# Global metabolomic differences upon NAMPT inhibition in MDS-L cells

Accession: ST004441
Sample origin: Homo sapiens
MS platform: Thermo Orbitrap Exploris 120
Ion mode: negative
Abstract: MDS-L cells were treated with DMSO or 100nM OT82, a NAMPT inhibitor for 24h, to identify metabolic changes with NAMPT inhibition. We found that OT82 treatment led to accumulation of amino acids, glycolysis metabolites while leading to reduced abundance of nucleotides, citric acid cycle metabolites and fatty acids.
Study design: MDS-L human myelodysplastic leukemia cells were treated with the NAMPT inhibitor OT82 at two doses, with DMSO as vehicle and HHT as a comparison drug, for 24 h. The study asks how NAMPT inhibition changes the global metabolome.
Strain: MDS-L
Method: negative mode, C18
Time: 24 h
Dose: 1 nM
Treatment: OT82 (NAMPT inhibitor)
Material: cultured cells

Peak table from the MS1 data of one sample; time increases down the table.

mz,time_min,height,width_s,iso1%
359.262,2.05,8.8e4,17,-
483.299,2.05,8.1e4,1,-
871.691,2.05,7.0e4,12,-
865.576,2.05,6.8e4,7,-
171.139,2.05,6.5e4,10,-
852.575,2.05,5.6e4,8,-
157.051,2.05,5.4e4,3,-
118.016,2.05,5.3e4,8,-
116.935,2.05,5.1e4,3,-
329.233,2.06,2.6e5,2,-
478.294,2.06,2.2e5,3,21
215.051,2.06,2.1e5,2,-
166.051,2.06,1.8e5,4,-
297.047,2.06,1.1e5,2,-
136.863,2.06,1.1e5,1,-
273.171,2.06,8.4e4,3,-
384.267,2.06,7.1e4,7,-
103.957,2.06,5.6e4,7,-
243.087,2.06,4.7e4,2,-
229.181,2.06,3.5e5,2,19
759.501,2.06,1.7e5,10,-
803.564,2.06,1.1e5,12,71
325.166,2.06,9.7e4,5,-
327.218,2.06,9.7e4,8,-
828.575,2.06,9.5e4,11,-
271.155,2.06,7.5e4,3,-
734.498,2.06,7.1e4,7,-
724.520,2.06,6.6e4,11,-
501.271,2.06,6.0e4,3,-
409.262,2.06,5.8e4,3,-
383.208,2.06,5.8e4,4,-
333.156,2.06,5.5e4,5,-
860.542,2.06,5.3e4,2,-
297.207,2.06,5.3e4,3,-
573.365,2.06,5.1e4,1,-
790.561,2.06,2.7e5,11,-
832.513,2.06,1.8e5,10,-
854.592,2.06,1.3e5,11,68
757.915,2.06,1.0e5,7,77
827.564,2.06,9.3e4,11,-
812.581,2.06,8.6e4,12,-
866.591,2.06,6.5e4,9,-
355.213,2.06,5.9e4,5,-
376.161,2.06,4.5e4,4,-
228.169,2.06,4.5e4,2,-
857.515,2.07,8.7e4,11,-
205.087,2.07,5.3e4,3,-
385.223,2.07,5.1e4,6,-
134.047,2.07,4.9e4,6,-
413.231,2.07,4.8e4,4,-
471.224,2.07,4.3e4,2,-
722.513,2.07,4.1e5,19,53
189.092,2.07,1.5e5,3,-
185.155,2.07,8.3e4,4,-
87.045,2.07,6.5e4,9,-
358.122,2.07,5.4e4,5,-
399.239,2.07,5.3e4,2,-
135.045,2.07,4.4e4,4,-
134.035,2.07,4.4e4,4,-
271.192,2.08,3.2e5,2,-
816.576,2.08,3.1e5,12,-
193.087,2.08,2.4e5,2,-
375.258,2.08,1.3e5,9,-
826.597,2.08,1.2e5,12,-
852.612,2.08,9.6e4,6,-
237.150,2.08,7.0e4,3,-
95.025,2.08,5.1e4,2,-
365.088,2.08,4.8e4,2,-
351.073,2.08,4.3e4,2,-
293.176,2.08,3.9e5,2,23
401.302,2.08,3.1e5,2,22
462.257,2.08,2.9e5,3,69
387.286,2.08,1.6e5,2,-
797.517,2.08,1.5e5,10,-
412.171,2.08,1.4e5,6,-
177.092,2.08,1.1e5,5,-
884.538,2.08,9.3e4,4,-
281.176,2.08,7.1e4,2,-
128.035,2.08,6.8e4,6,-
291.070,2.08,5.8e4,1,-
813.585,2.08,5.6e4,7,-
211.134,2.08,4.2e4,1,-
791.564,2.09,1.3e5,13,-
337.238,2.09,8.0e4,1,-
768.518,2.09,7.9e4,9,-
317.124,2.09,6.4e4,2,-
379.244,2.09,6.1e4,2,-
251.165,2.09,5.6e4,6,-
115.076,2.09,5.0e4,6,-
305.176,2.09,3.3e5,2,24
224.028,2.09,1.6e5,2,-
864.571,2.09,1.4e5,11,-
585.328,2.09,1.0e5,2,-
788.545,2.09,8.5e4,10,-
155.108,2.09,8.0e4,4,-
89.941,2.09,7.7e4,9,-
445.138,2.09,7.1e4,16,-
155.071,2.09,7.0e4,9,-
838.597,2.09,6.8e4,10,-
395.131,2.09,6.6e4,2,-
